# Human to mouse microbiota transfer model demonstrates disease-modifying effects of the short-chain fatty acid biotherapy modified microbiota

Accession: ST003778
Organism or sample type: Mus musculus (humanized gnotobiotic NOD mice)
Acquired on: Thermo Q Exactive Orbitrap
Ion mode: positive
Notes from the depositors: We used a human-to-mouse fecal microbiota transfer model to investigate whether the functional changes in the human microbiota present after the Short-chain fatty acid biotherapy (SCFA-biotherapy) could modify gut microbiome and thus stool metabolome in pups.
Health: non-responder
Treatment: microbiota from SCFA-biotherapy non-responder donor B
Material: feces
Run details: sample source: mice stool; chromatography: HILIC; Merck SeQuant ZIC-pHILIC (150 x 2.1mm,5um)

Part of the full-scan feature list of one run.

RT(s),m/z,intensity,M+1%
677,236.1288,2.7e6,-
677,211.0949,1.3e6,-
677,415.1806,1.0e6,-
678,253.1189,1.6e6,-
678,526.7794,1.3e6,-
678,190.0716,1.2e6,-
678,343.1987,1.2e6,-
679,271.1290,2.5e6,-
679,158.0928,2.3e6,-
679,243.0980,1.5e6,-
679,134.0356,1.1e6,-
679,296.0748,1.0e6,-
680,191.1033,5.1e6,-
680,188.1033,1.1e6,-
680,328.1522,1.0e6,-
680,270.1092,9.9e5,-
681,104.0531,2.8e6,-
681,357.1650,2.0e6,-
681,333.1556,1.4e6,-
681,157.0977,1.0e6,-
681,138.0491,1.0e6,-
682,261.1814,3.0e6,-
682,483.2474,1.6e6,-
682,303.1386,1.2e6,-
682,259.0796,1.1e6,-
682,221.1137,1.1e6,-
683,257.1247,1.9e6,-
683,251.1398,1.2e6,-
683,310.1765,1.0e6,-
684,228.0870,4.1e6,-
684,314.1719,3.8e6,-
684,380.1561,2.9e6,-
684,182.1029,1.8e6,-
684,447.7441,1.5e6,-
684,352.1599,1.2e6,-
685,434.1662,2.5e6,-
685,277.1183,1.7e6,-
685,344.0927,1.4e6,-
686,331.2348,2.3e6,-
686,263.0896,1.9e6,-
687,272.1252,2.7e6,-
687,157.0613,2.4e6,-
687,273.1573,1.8e6,-
687,371.1820,1.8e6,-
687,454.1940,1.5e6,-
688,314.1234,1.3e6,-
688,431.1784,1.2e6,-
688,186.0879,1.2e6,-
689,283.1288,4.6e6,-
689,258.1337,2.1e6,-
689,188.0568,1.3e6,-
689,372.1870,1.3e6,-
689,317.1346,1.0e6,-
690,241.1071,2.1e6,-
690,206.0667,2.0e6,-
690,187.0586,1.3e6,-
691,391.1878,2.7e6,-
691,329.0849,1.9e6,-
691,285.1575,1.4e6,-
691,300.1062,1.3e6,-
691,313.1387,1.1e6,-
692,138.0553,4.6e6,-
692,177.0763,2.9e6,-
692,180.0774,2.8e6,-
692,315.1187,2.6e6,18
692,276.1433,2.3e6,-
692,231.1344,2.0e6,-
692,286.1056,1.2e6,-
692,279.1276,1.0e6,-
693,111.0443,2.8e6,-
694,221.0931,2.2e6,-
694,237.0873,1.6e6,-
694,416.2144,1.5e6,-
694,241.0825,1.5e6,-
694,382.1616,1.3e6,-
694,227.0798,1.2e6,-
694,344.1661,1.2e6,-
694,262.1493,1.1e6,-
695,197.0540,4.3e6,-
695,298.1154,2.6e6,-
695,240.0982,2.2e6,-
695,176.1286,1.9e6,-
695,335.1317,1.5e6,-
695,172.0973,1.2e6,-
695,392.1909,1.1e6,-
695,294.1185,1.1e6,-
695,418.2017,1.0e6,-
696,259.1855,5.0e6,11
696,158.0453,4.8e6,-
696,189.0753,3.1e6,-
696,173.0563,1.7e6,-
696,216.0796,1.2e6,-
696,208.6352,1.1e6,-
697,191.1288,1.5e6,-
697,189.1473,1.0e6,-
697,320.1636,2.6e6,-
697,265.6564,2.5e6,-
697,255.0972,2.3e6,-
697,243.1345,1.9e6,-
697,457.1825,1.5e6,-
697,140.0822,1.3e6,-
697,530.3058,1.2e6,-
698,293.1138,4.5e6,-
698,346.1811,2.0e6,28
698,225.0874,2.0e6,-
698,349.1611,1.2e6,-
699,414.2030,3.6e6,30
699,211.1062,3.2e6,-
699,173.1290,2.5e6,-
699,355.1632,1.7e6,-
699,381.1873,1.4e6,-
699,397.1674,1.0e6,-
700,186.0768,5.1e6,-
700,423.1990,1.7e6,-
700,305.1350,1.3e6,-
700,239.0895,1.2e6,-
700,195.0872,1.1e6,-
701,148.0972,4.7e6,-
701,133.1168,3.7e6,-
701,133.0723,3.6e6,-
701,251.1031,2.3e6,-
701,189.1099,1.5e6,-
701,197.0928,1.5e6,-
701,332.1316,1.4e6,-
701,413.1931,1.0e6,-
702,229.0690,3.6e6,-
702,369.1659,1.6e6,-
702,254.1144,1.2e6,-
703,246.0969,4.7e6,-
704,434.2258,3.8e6,-
704,379.1980,2.8e6,-
704,340.1515,1.3e6,-
704,262.1406,1.2e6,-
705,311.1526,2.9e6,29
706,184.1086,3.3e6,-
706,337.1613,2.5e6,-
706,277.1597,1.6e6,-
707,206.0452,2.1e6,-
707,319.1502,1.7e6,-
708,127.0505,2.6e6,-
708,138.1030,1.3e6,-
709,330.1158,2.8e6,-
709,348.1770,1.1e6,-
709,259.1409,3.3e6,-
709,306.1194,2.5e6,-
709,314.1453,1.3e6,-
710,202.1193,2.4e6,-
710,227.1143,2.3e6,-
710,373.1580,2.0e6,-
711,264.1448,2.3e6,-
711,357.2137,1.2e6,-
712,205.0827,4.3e6,-
712,266.0756,4.1e6,-
712,351.1770,3.2e6,-
712,230.1394,2.6e6,-
712,198.1244,2.5e6,-
712,321.1675,2.3e6,-
712,222.0549,2.2e6,-
712,200.0541,1.2e6,-
712,362.1444,1.1e6,-
712,279.1077,1.0e6,-
713,220.0822,3.1e6,-
713,346.1122,2.2e6,-
714,331.1626,4.2e6,16
715,288.2039,4.1e6,-
715,499.2040,1.2e6,-
715,263.1508,1.0e6,-
716,319.1002,3.3e6,-
716,192.1238,1.0e6,-
717,216.0873,3.2e6,-
717,313.1529,3.2e6,-
717,257.1136,2.2e6,-
717,402.2469,1.6e6,-
718,198.0880,4.1e6,-
718,238.0716,2.7e6,-
718,183.0660,1.9e6,-
719,336.0674,1.7e6,-
719,422.1773,1.4e6,-
719,331.2223,1.3e6,-
720,273.1078,2.0e6,-
720,144.0771,1.4e6,-
720,386.1490,1.1e6,-
720,347.1250,2.7e6,-
720,317.1603,2.3e6,-
720,416.2623,2.0e6,37
720,229.1189,1.9e6,-
720,165.0553,1.8e6,-
720,243.1074,1.4e6,-
720,328.1992,1.2e6,-
720,294.1089,1.1e6,-
722,177.0877,1.8e6,-
722,299.1604,1.1e6,-
722,196.0721,1.0e6,-
723,410.1663,1.5e6,-
723,364.1442,1.1e6,-
724,285.0546,3.0e6,16
724,260.1974,2.9e6,-
724,331.1304,1.8e6,-
725,164.0923,5.1e6,-
725,289.1762,2.7e6,-
725,227.0875,2.1e6,-
725,130.0615,1.1e6,-
725,240.1433,1.1e6,-
725,124.0873,1.0e6,-
726,168.0661,4.5e6,-
726,323.6531,3.2e6,33
726,209.1397,2.7e6,-
726,213.1240,2.7e6,-
726,304.1384,1.4e6,-
726,401.1676,1.3e6,-
726,352.1509,1.3e6,-
726,418.2305,1.1e6,-
726,427.1831,1.1e6,-
726,428.1790,1.0e6,-
727,187.0720,1.8e6,-
727,154.0503,1.5e6,-
727,646.2988,1.4e6,-
727,218.1392,1.2e6,-
727,246.0614,1.1e6,-
728,363.1415,4.2e6,-
728,318.1310,2.7e6,19
728,310.1150,1.8e6,-
728,338.1449,1.2e6,-
728,195.0770,1.1e6,-
729,330.1538,3.2e6,-
729,196.0612,2.4e6,-
729,164.0460,1.6e6,-
729,345.2252,1.3e6,-
729,205.1189,1.2e6,-
729,281.1500,1.2e6,-
729,248.1498,1.2e6,-
729,370.1723,1.0e6,-
730,204.1238,4.4e6,15
730,203.1034,3.5e6,-
730,374.0412,1.5e6,-
730,520.2264,1.0e6,-
731,450.2569,2.9e6,-
731,228.0333,1.6e6,-
731,298.1409,1.2e6,-
731,247.0798,1.1e6,-
732,379.2087,3.2e6,21
732,297.1056,2.7e6,-
732,341.1476,2.4e6,-
732,204.0984,1.9e6,-
732,147.0768,1.7e6,-
732,397.1368,1.7e6,-
732,248.1248,1.5e6,-
733,347.0955,4.1e6,-
733,271.1412,2.0e6,-
733,330.1321,9.8e5,-
734,276.1088,2.3e6,-
734,447.1603,1.6e6,-
734,225.0747,1.2e6,-
734,443.1675,1.2e6,-
734,328.1041,1.1e6,-
735,371.1945,2.3e6,-
736,318.0815,3.5e6,-
736,425.1774,1.8e6,-
736,348.1415,1.2e6,-
736,339.1166,1.1e6,-
737,203.1397,4.0e6,-
737,280.1049,1.5e6,-
738,233.0639,4.3e6,-
738,374.2402,3.8e6,13
738,445.2459,1.8e6,-
738,231.0978,1.5e6,-
738,118.0934,1.3e6,-
738,383.0432,1.2e6,-
739,399.1759,4.5e6,31
739,388.2560,4.0e6,18
739,289.1528,4.0e6,14
739,258.0975,3.8e6,-
739,433.0397,2.2e6,-
739,513.1016,1.9e6,-
739,194.6321,1.6e6,-
739,442.1926,1.2e6,-
739,377.2441,1.1e6,-
739,300.1216,1.0e6,-
740,241.1300,4.3e6,-
740,254.1503,2.1e6,-
740,216.6269,1.6e6,-
740,328.1602,1.1e6,-
740,410.1893,1.1e6,-
740,162.0766,4.9e6,-
740,194.1030,1.6e6,-
740,530.1284,1.6e6,-
740,118.0773,1.4e6,-
740,245.1500,1.0e6,-
741,193.0714,1.4e6,-
741,168.0696,1.3e6,-
742,247.1407,2.8e6,-
742,371.1448,1.3e6,-
742,202.0435,1.3e6,-
743,299.1217,4.7e6,-
743,413.1554,2.1e6,-
743,357.1791,1.8e6,-
743,461.1754,1.3e6,-
743,197.0906,1.3e6,-
743,535.0835,9.8e5,-
744,591.7675,1.4e6,66
744,321.1152,1.0e6,-
744,421.1592,9.9e5,-
745,425.2400,3.6e6,28
745,439.1888,1.7e6,-
745,224.1288,1.7e6,-
745,367.1715,1.5e6,-
745,118.0952,1.3e6,-
745,118.0745,1.2e6,-
745,118.1015,1.2e6,-
745,401.7134,1.0e6,-
746,211.1061,4.6e6,-
746,403.1833,4.4e6,-
746,318.1671,2.9e6,-
746,191.1113,2.3e6,-
746,234.1343,2.0e6,-
746,340.1623,1.4e6,-
746,423.2018,1.3e6,-
746,257.0968,1.3e6,-
746,419.1763,1.2e6,-
746,174.0392,1.0e6,-
747,216.1236,1.7e6,-
747,126.0916,1.0e6,-
748,230.0642,1.3e6,-
748,295.0924,1.1e6,-
749,214.0717,2.9e6,-
749,343.1631,2.5e6,-
750,152.0571,4.7e6,-
750,422.2503,2.0e6,-
750,253.1553,1.9e6,-
750,131.0819,1.9e6,-
750,314.1717,1.8e6,-
750,193.5918,1.7e6,-
750,203.0534,1.4e6,-
750,276.1437,1.2e6,-
750,190.0717,1.1e6,-
751,152.0767,1.3e6,-
751,360.1651,1.2e6,-
751,258.1339,3.5e6,-
751,116.0555,3.1e6,-
751,240.1234,2.9e6,-
751,367.1506,1.7e6,-
751,323.1606,1.2e6,-
751,356.1583,1.1e6,-
752,314.2079,2.9e6,-
752,348.1928,2.4e6,-
752,273.0020,2.1e6,-
752,447.1731,1.0e6,-
753,294.1190,1.7e6,-
753,404.1852,1.1e6,-
754,407.1666,3.3e6,-
754,305.0848,1.3e6,-
754,366.1305,1.3e6,-
755,359.1619,1.6e6,-
756,292.1395,2.7e6,-
756,427.2448,2.2e6,-
756,383.1541,1.7e6,-
756,246.0376,1.7e6,-
757,116.0594,4.6e6,-
757,327.1164,4.5e6,-
757,219.1345,4.2e6,-
757,224.0558,2.9e6,-
757,312.1558,1.3e6,-
757,383.2295,1.1e6,-
758,244.1297,4.5e6,-
758,116.0373,3.1e6,-
758,173.0926,2.1e6,-
758,116.1058,1.8e6,-
758,121.0813,1.0e6,-
759,138.0527,4.3e6,-
759,200.1765,2.8e6,-
759,298.1155,2.5e6,-
759,327.1582,2.4e6,-
759,200.0276,1.9e6,-
759,361.2084,1.4e6,-
759,306.0814,1.2e6,-
759,149.0876,1.1e6,-
759,353.1713,1.1e6,-
760,268.0932,4.4e6,-
760,117.0682,3.8e6,-
760,284.0998,3.3e6,-
760,196.0975,3.0e6,-
760,176.1286,2.8e6,-
760,418.1972,1.5e6,-
760,255.1070,1.4e6,-
760,160.0350,1.3e6,-
761,286.1273,4.9e6,-
761,229.1551,3.8e6,-
761,187.0584,1.4e6,-
761,372.1417,1.2e6,-
761,390.1878,1.7e6,-
761,157.0974,1.1e6,-
761,247.1658,1.0e6,-
762,116.1023,2.8e6,-
762,380.1819,2.1e6,-
762,702.4971,1.1e6,-
762,370.1125,1.1e6,-
762,217.1552,1.1e6,-
762,262.1490,1.0e6,-
763,245.1137,2.3e6,-
763,315.1552,1.6e6,-
